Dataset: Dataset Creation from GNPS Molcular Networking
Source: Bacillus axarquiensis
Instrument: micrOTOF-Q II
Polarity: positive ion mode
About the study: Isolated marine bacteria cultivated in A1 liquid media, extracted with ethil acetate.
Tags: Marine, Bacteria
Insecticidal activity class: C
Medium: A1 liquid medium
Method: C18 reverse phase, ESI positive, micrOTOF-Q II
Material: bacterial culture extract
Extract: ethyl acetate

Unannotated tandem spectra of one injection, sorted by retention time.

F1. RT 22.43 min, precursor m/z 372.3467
106.0863:72 120.0810:40 295.2308:37 311.2913:440 312.2940:128 325.3369:131 353.2499:47 357.2080:49 370.3791:213 372.3456:999

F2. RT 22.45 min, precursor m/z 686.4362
327.2905:999 335.2255:231 336.2203:206 345.3040:786 346.3068:819 407.2210:263 436.2892:213 437.3004:231 439.2988:216 684.5034:224

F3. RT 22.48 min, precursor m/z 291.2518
109.0558:575 115.0462:530 116.0739:605 125.0650:696 148.0742:651 159.1603:741 160.0994:590 274.0354:636 275.2051:999 277.1883:515

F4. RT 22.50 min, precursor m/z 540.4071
99.0767:270 117.0948:216 157.1212:484 270.0358:282 291.2080:271 353.2370:290 371.2576:382 389.2572:513 523.3821:999 524.3755:365

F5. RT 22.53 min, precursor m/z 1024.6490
283.1611:106 328.1872:203 340.2162:163 342.2031:166 356.2068:100 360.2126:115 441.2703:297 453.3082:172 544.3241:163 1024.6598:999

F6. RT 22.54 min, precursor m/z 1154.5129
155.0727:155 327.1414:366 431.1808:175 485.2703:237 522.3599:217 544.3373:243 603.2609:151 608.1597:161 625.2267:185 1154.5104:999

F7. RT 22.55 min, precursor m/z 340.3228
95.0864:650 124.1136:495 205.2128:562 275.2061:786 285.2391:650 293.1950:611 309.2298:466 310.1848:475 322.3072:815 327.0714:999

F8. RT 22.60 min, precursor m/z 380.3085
93.0657:121 107.0725:123 133.1077:151 309.2525:692 310.2574:275 327.2729:539 345.2822:91 363.3050:147 378.2802:113 380.3134:999

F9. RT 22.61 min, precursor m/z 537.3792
99.0761:335 115.0720:449 117.0893:270 157.1165:406 367.2690:318 382.3201:444 425.3164:251 523.3779:999 535.2841:318 535.3970:297

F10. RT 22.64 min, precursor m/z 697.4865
129.0617:163 256.2609:112 307.2595:196 313.1920:234 314.1736:449 331.1944:999 332.1896:139 367.2929:166 412.2864:208 695.4387:147

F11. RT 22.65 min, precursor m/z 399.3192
98.0904:120 108.0875:95 119.1131:89 120.0677:129 277.2213:91 287.2284:122 307.1161:91 309.2691:95 381.3205:999 382.3044:349

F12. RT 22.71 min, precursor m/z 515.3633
290.1664:123 327.2885:999 328.2824:145 341.3015:231 342.2956:134 378.2958:169 379.2947:145 431.3762:125 469.1277:123 513.4119:198

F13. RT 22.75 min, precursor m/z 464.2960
91.0469:82 102.0530:221 109.0987:87 120.0615:585 293.1924:137 310.2335:197 328.2495:999 329.2460:205 420.2058:72 462.3012:93

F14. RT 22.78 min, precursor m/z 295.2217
91.0499:356 95.0753:649 105.0666:356 109.0986:299 121.1048:271 259.2027:299 277.2252:243 279.2295:999 280.0235:243 295.2196:581

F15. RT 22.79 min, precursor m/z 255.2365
93.0686:268 95.0806:915 107.0795:999 108.0387:244 109.1000:368 111.0766:418 123.1253:348 135.1120:298 136.1162:492 164.1513:393

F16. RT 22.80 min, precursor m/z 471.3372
97.0651:999 107.0782:620 283.1684:572 295.2213:806 327.2871:572 351.1819:661 371.2177:516 420.9846:596 438.3701:668 469.2236:556

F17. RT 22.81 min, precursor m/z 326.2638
98.0812:944 107.1017:799 109.0511:781 109.0957:781 141.0507:999 255.0808:763 255.1964:745 269.1526:926 292.2549:908 293.3222:763

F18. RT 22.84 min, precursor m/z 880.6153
299.2561:689 313.2758:434 317.2010:726 438.3147:422 439.3166:360 453.2808:329 467.2927:552 610.4075:310 611.4218:999 614.3025:354

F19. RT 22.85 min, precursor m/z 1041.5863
336.1594:90 403.2324:175 421.2323:98 431.2252:113 465.2093:98 578.3149:127 579.3008:93 596.3041:999 597.3083:480 1041.5947:517

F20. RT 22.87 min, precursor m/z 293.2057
91.0517:654 105.0626:888 106.0715:703 107.0835:506 108.0666:518 251.2386:543 275.1992:999 277.2079:481 290.9125:481 291.2897:666

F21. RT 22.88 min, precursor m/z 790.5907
292.2156:138 298.1105:76 335.2091:87 349.2601:125 438.3250:78 520.2629:77 773.5468:209 774.5641:114 775.5471:115 790.5853:999

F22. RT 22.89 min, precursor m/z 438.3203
101.0525:34 107.1002:34 261.1622:34 297.2369:32 301.1504:36 360.2610:34 420.2600:45 421.2931:38 436.3076:46 438.3149:999

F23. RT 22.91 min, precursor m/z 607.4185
107.0783:96 307.2639:999 308.2737:199 335.2294:173 337.2400:219 338.0923:123 414.3027:305 415.3002:123 605.2966:91 607.4103:231

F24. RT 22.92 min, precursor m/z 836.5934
307.2473:88 355.2295:107 395.2894:91 438.3124:152 471.2898:105 484.3246:99 765.7804:118 820.5649:126 821.5675:196 836.5927:999

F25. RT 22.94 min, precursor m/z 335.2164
93.0626:106 105.0689:135 109.0958:99 277.0309:95 288.2191:87 305.0500:85 318.2121:93 333.2106:106 333.3247:201 335.2212:999

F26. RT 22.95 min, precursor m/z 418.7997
116.0699:444 135.0794:312 270.0751:444 295.2230:368 302.0966:999 303.1075:371 380.3174:736 381.3131:605 398.3209:713 399.3379:266

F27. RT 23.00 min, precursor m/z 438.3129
109.1009:27 293.2236:31 324.0680:30 385.2873:35 399.2002:27 420.2808:46 421.2906:39 423.3200:29 436.2929:28 438.3164:999

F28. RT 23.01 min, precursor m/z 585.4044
291.2774:115 293.2105:239 307.2606:999 308.2632:239 315.1927:545 316.1851:135 317.2066:117 318.2325:131 321.2430:133 459.3243:113

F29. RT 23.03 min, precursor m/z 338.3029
91.0451:500 105.0430:342 107.0770:999 131.0784:328 265.2442:535 272.2090:364 302.2125:342 303.2389:550 307.2721:385 321.1884:556

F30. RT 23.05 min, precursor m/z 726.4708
95.0866:41 99.0776:47 129.0481:71 309.1191:88 365.3151:148 366.3213:83 383.3301:999 384.3347:276 544.3304:32 724.4641:33

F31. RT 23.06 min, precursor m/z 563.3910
93.0677:117 109.0977:144 119.0806:117 263.2441:125 293.2043:454 299.3046:86 307.2590:999 308.2650:190 546.3381:92 561.3383:179

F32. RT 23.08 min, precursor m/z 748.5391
133.0860:26 265.1721:19 273.2345:23 353.2062:18 392.2770:20 591.3417:20 731.5154:245 732.5113:116 733.5112:32 748.5425:999

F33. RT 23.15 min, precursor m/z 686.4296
95.0830:37 109.0974:68 295.2358:32 327.2925:437 328.2949:105 345.2992:999 346.3003:226 347.2959:33 394.3268:122 396.2638:47

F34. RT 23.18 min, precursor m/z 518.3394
288.0912:63 327.2866:87 366.2753:76 380.2942:150 394.3105:145 395.3075:73 454.3363:58 482.3630:129 516.3307:65 518.3391:999

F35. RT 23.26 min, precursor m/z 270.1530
96.9996:311 98.0081:183 99.0178:390 99.0881:164 100.9832:195 114.8997:195 124.1102:183 126.0357:999 145.0879:170 258.1384:262

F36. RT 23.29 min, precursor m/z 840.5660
107.0766:211 308.7067:193 333.2101:197 394.3380:237 451.2300:200 452.2256:270 472.7010:193 543.3619:295 824.5609:208 840.5721:999

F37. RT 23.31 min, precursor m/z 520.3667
270.0799:135 288.0900:166 337.2477:94 355.2558:103 404.1375:89 412.2823:200 413.2881:109 430.2926:999 431.2975:356 518.3422:241

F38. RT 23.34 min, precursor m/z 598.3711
105.0670:48 106.0539:33 339.2641:128 340.2697:55 444.3073:999 445.3159:288 446.3190:60 462.3126:32 580.3690:45 581.3643:31

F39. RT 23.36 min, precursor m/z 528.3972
95.0813:144 273.0786:165 327.2137:187 353.2825:407 354.2985:189 371.2282:999 401.2325:177 511.3829:429 512.4047:165 526.3219:307

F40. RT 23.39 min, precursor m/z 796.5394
121.0811:29 133.0813:39 297.1393:32 309.1967:33 388.1372:27 482.3194:35 779.5170:104 780.5287:79 781.5305:30 796.5460:999

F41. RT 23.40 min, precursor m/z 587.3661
105.0684:999 106.0708:127 270.0273:175 307.2510:42 318.2353:44 338.2828:40 353.2173:47 375.2032:46 397.2394:42 585.3483:62

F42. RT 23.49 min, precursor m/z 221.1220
91.0491:196 103.0485:158 105.0670:999 107.0381:109 115.0536:223 117.0734:254 121.0604:454 131.0499:286 133.0928:191 161.0956:156

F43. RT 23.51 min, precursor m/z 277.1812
99.0984:156 103.0554:273 105.0652:999 115.0490:159 118.0734:145 119.0804:145 122.0901:234 130.0696:142 134.0948:170 146.0579:188

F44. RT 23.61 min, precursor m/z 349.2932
100.0743:690 111.1112:646 127.1337:749 265.1770:999 266.1810:823 277.2182:676 306.2595:676 317.1117:676 335.2925:749 344.8788:705

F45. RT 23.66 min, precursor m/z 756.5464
95.0785:99 307.2642:620 308.2671:97 395.3296:79 396.3387:83 459.2727:208 721.5032:391 722.5074:184 723.5107:82 756.5428:999

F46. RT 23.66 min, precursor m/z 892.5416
263.8934:734 283.1058:749 309.0845:718 319.1401:827 324.1710:859 338.6952:937 412.2852:812 493.2935:827 599.3434:687 798.2521:999

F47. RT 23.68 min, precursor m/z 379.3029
98.0900:622 102.0621:854 107.0852:999 119.0882:724 121.0935:637 167.0831:695 275.0952:709 290.2083:738 361.2745:695 377.2706:854

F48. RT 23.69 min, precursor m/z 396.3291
133.0881:171 141.1593:47 271.1902:27 273.2374:45 291.2499:75 320.2906:50 335.2862:27 379.3038:999 380.3118:161 381.2926:35

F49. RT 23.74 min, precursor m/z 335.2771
91.0594:479 100.9995:469 107.0834:877 121.0587:469 143.0813:550 278.2336:510 280.2539:489 299.2148:999 300.2318:489 317.2372:581

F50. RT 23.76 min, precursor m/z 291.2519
93.0661:551 105.0703:999 107.0586:506 115.0546:448 116.0141:368 119.0811:333 161.0409:333 272.2332:528 273.2389:597 289.2083:506

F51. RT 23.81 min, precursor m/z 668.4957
307.2621:999 308.2688:108 371.2259:443 372.2306:111 413.2713:50 633.4554:457 634.4529:190 635.4512:60 651.4664:87 668.4936:493

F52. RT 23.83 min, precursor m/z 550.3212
356.2650:30 357.2690:78 374.2675:28 413.2645:670 414.2712:151 431.2631:29 530.3334:29 548.2901:29 548.5403:32 550.3224:999

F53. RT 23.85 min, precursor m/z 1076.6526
355.2683:20 413.2627:141 414.2698:41 435.3635:24 457.3428:37 532.3606:22 537.2936:19 549.3179:999 550.3226:406 551.3286:80

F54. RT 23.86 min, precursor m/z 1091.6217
355.2618:46 544.3623:32 545.3598:25 549.3103:42 550.3198:25 551.3120:28 564.3223:40 565.2897:999 566.2935:352 567.2923:108

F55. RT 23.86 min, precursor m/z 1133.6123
435.2521:252 549.3159:999 550.3254:345 571.2993:852 572.3022:268 607.2827:372 608.2950:204 609.2868:159 1097.6249:324 1098.6407:181

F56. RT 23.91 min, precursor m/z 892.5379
105.0569:881 331.1710:896 338.0878:720 341.3401:705 391.2686:793 399.1551:793 471.1736:735 544.3602:896 549.3054:705 859.4852:999

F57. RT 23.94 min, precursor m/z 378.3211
93.0656:221 95.0810:186 102.0575:219 106.0639:279 107.0909:247 120.0668:221 145.1215:999 146.1273:226 361.2675:229 376.3409:231

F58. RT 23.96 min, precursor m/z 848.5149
105.0686:942 106.0775:311 355.0688:477 356.0762:403 371.1045:999 445.1204:648 446.1192:433 515.3585:261 832.4932:514 848.5258:322

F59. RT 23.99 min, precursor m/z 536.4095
95.0809:61 109.0971:31 263.2392:31 307.2631:999 308.2677:227 325.2773:47 414.3078:54 457.3437:55 501.3677:83 502.3753:37

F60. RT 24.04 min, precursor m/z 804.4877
103.0503:75 105.0709:824 106.0692:86 133.0832:71 373.2121:152 409.2798:68 683.4050:176 787.4584:238 788.4698:175 804.4802:999

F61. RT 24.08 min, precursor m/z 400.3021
102.0541:30 111.0443:27 118.0767:27 121.0652:112 271.1564:999 272.1536:134 273.1545:31 277.2135:94 383.2827:91 398.3513:63

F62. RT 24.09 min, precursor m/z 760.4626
103.0497:57 105.0686:599 309.1955:59 373.2004:84 515.3466:64 639.3851:92 640.3814:86 743.4333:422 744.4326:244 760.4613:999

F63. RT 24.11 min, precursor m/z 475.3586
118.1088:547 121.0988:894 189.1992:505 307.2607:852 308.2692:558 355.2475:673 357.1795:516 428.2891:599 439.2904:652 442.2117:999

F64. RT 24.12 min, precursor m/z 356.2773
91.0465:554 93.0684:383 103.0505:896 111.0432:404 121.0693:999 133.0751:431 281.2401:718 299.2621:582 323.2674:582 354.2927:848

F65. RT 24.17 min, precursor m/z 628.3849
105.0724:999 308.2607:414 343.1256:342 357.2013:293 373.2104:252 507.2937:761 611.3746:302 612.3555:471 615.4080:228 625.4015:274

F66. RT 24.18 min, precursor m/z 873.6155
264.1531:325 321.2462:349 325.2580:333 339.2288:542 343.1147:782 412.2806:705 413.3036:713 739.3673:356 857.5884:999 858.6040:596

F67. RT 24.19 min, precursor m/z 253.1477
103.8783:75 109.0971:999 126.0328:358 137.1280:434

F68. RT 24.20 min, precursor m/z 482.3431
105.0670:57 107.0827:69 115.0894:30 337.2482:101 369.2791:999 370.2816:241 387.2919:204 388.2899:49 389.3024:34 429.3000:112

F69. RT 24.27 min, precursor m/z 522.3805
133.0845:304 270.0684:367 288.0862:999 289.0905:162 330.1341:293 344.0722:127 386.2142:140 404.1354:206 520.1772:887 520.3351:251

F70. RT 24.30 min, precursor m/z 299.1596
107.0767:377 111.0440:921 116.9922:555 131.0760:477 159.1128:444 257.1888:500 265.2074:422 281.1819:411 282.2651:999 297.2328:544

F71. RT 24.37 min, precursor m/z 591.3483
291.2254:66 295.1527:128 308.2725:51 429.3075:58 454.2911:397 457.2568:131 458.2859:63 493.3296:63 589.3511:66 591.3478:999

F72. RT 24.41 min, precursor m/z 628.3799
105.0704:685 329.1870:112 373.1995:111 403.2332:190 507.2961:999 508.2945:169 611.3670:393 612.3588:193 626.3683:94 628.3832:333

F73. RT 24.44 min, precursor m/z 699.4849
102.0473:475 343.1222:407 344.2493:999 345.2539:413 356.2338:403 469.3196:727 470.3301:661 582.4169:617 583.4222:696 681.4537:572

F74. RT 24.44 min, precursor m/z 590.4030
105.0645:402 121.0649:441 133.0856:428 289.2451:363 291.2344:999 319.2239:324 357.1301:355 416.2807:355 441.3009:575 454.2690:324

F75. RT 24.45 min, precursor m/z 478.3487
102.0492:410 109.0967:451 343.1222:743 349.2791:359 423.2834:471 424.3173:400 432.1189:415 459.3062:394 464.3267:481 476.3654:999

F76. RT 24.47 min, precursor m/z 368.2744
126.0332:999 289.2350:375 307.2623:570 308.1282:437 310.2672:351 324.3176:968 336.0313:476 349.2701:640 352.2365:687 366.2506:390

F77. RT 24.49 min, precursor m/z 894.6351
287.0824:565 336.3300:565 367.2099:579 412.1426:565 438.2448:709 471.3640:594 501.3606:984 661.4469:565 878.5884:999 879.6089:811

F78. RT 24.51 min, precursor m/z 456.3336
105.0687:271 113.0521:254 287.2396:495 299.1428:325 319.2339:999 339.3255:279 413.2544:262 441.2964:325 454.3211:941 456.3321:420

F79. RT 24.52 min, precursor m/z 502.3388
250.2645:350 286.0830:407 289.1276:420 292.2333:516 319.2271:853 343.1249:331 359.1695:426 484.3831:325 499.5436:325 500.3764:999

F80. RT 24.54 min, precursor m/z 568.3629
105.0678:29 107.0826:45 109.0963:33 321.2556:34 339.2682:109 340.2767:32 414.3010:999 415.3027:271 416.3063:59 432.3034:23

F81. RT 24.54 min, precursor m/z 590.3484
291.2277:13 414.3022:10 415.3034:41 416.3091:69 436.2698:11 454.2880:144 455.2909:50 456.3068:11 553.3618:13 590.3443:999

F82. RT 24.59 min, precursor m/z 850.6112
301.0607:502 355.0623:730 356.0747:652 357.0702:595 371.1140:616 372.0998:730 373.1033:864 447.1190:725 834.5771:564 850.6050:999

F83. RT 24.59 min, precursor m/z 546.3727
119.0399:556 121.0778:461 289.2119:418 291.2292:999 292.2357:685 309.2011:409 335.2533:969 423.3308:465 441.2625:525 527.3568:676

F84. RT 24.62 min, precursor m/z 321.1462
115.0708:862 123.0611:744 135.1096:744 143.0763:980 154.1066:882 276.2251:764 279.1957:999 285.1175:862 288.1873:862 318.3054:823

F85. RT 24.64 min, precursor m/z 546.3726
105.0739:224 121.0615:260 130.0397:265 133.0777:236 177.1082:166 291.2280:999 335.2537:298 385.2158:170 403.2228:166 544.4336:171

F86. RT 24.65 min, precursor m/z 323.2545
91.0524:95 95.0780:93 107.0899:107 111.0779:84 123.1120:75 170.1626:84 271.2221:79 291.1911:86 305.2472:75 323.2535:999

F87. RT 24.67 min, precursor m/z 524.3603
103.0518:202 105.0673:163 121.0635:304 133.0828:216 288.0778:188 291.2249:999 309.1837:202 323.2592:185 522.1833:259 524.3555:195

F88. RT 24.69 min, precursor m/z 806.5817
133.0842:72 287.2470:49 353.2468:41 398.2427:56 507.2416:38 789.5505:116 790.5491:201 791.5495:76 793.5288:100 806.5775:999

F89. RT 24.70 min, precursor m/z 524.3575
91.0537:175 103.0519:237 107.0747:303 121.0613:596 133.0873:485 289.2405:180 291.2311:999 292.2404:219 335.2544:309 341.2012:179

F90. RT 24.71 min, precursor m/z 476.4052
105.0660:68 127.0726:820 139.0699:585 324.2545:82 357.2354:68 363.1362:61 425.3000:56 457.2980:77 474.4007:93 476.4056:999

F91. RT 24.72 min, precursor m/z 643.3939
340.1520:174 343.1278:999 344.1375:240 345.2348:222 353.2821:562 384.1530:121 403.1812:119 578.3705:334 624.3832:145 641.4304:122

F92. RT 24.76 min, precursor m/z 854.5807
105.1007:100 324.3103:157 429.3005:228 499.2730:378 558.3530:999 559.3242:161 560.3279:118 561.3251:116 838.5624:114 854.5905:203

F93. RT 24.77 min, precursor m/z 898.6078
115.0815:365 343.1236:365 355.1919:412 402.2839:357 453.2866:436 476.4069:420 504.3282:999 548.6263:349 783.7734:452 882.5387:555

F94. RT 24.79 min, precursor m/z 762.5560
133.0874:32 287.2590:32 343.1298:15 529.3136:15 591.3463:14 745.5250:199 746.5261:102 747.5323:23 749.5029:51 762.5546:999

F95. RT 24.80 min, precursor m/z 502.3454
91.0480:506 103.0524:234 115.0830:249 121.0644:564 133.0857:471 291.2304:999 309.1837:301 353.2217:171 441.2908:225 500.3788:309

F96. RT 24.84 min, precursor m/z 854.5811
122.0725:318 123.0767:204 261.0432:182 343.1276:242 499.2773:397 500.2613:265 558.3542:291 838.5565:730 839.5444:314 854.5897:999

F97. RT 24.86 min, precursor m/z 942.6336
133.0806:258 135.0849:235 274.1084:244 283.2848:267 292.2365:999 343.1316:680 379.3002:249 600.2180:277 646.4511:305 926.6235:314

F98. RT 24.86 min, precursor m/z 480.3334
115.0894:653 121.0614:614 291.2332:999 292.2343:277 309.1950:189 335.2513:248 353.2111:205 368.2737:253 415.2484:211 478.3249:177

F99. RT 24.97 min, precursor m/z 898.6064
133.0851:379 291.2332:417 338.7928:354 348.1823:335 368.1734:354 376.2101:468 423.2949:512 882.5745:999 883.6099:696 884.6107:500

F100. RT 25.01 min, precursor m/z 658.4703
301.1346:114 316.1182:148 359.1018:208 359.2722:79 383.2036:999 384.2010:121 641.4385:650 642.4388:99 656.5102:130 658.4747:769
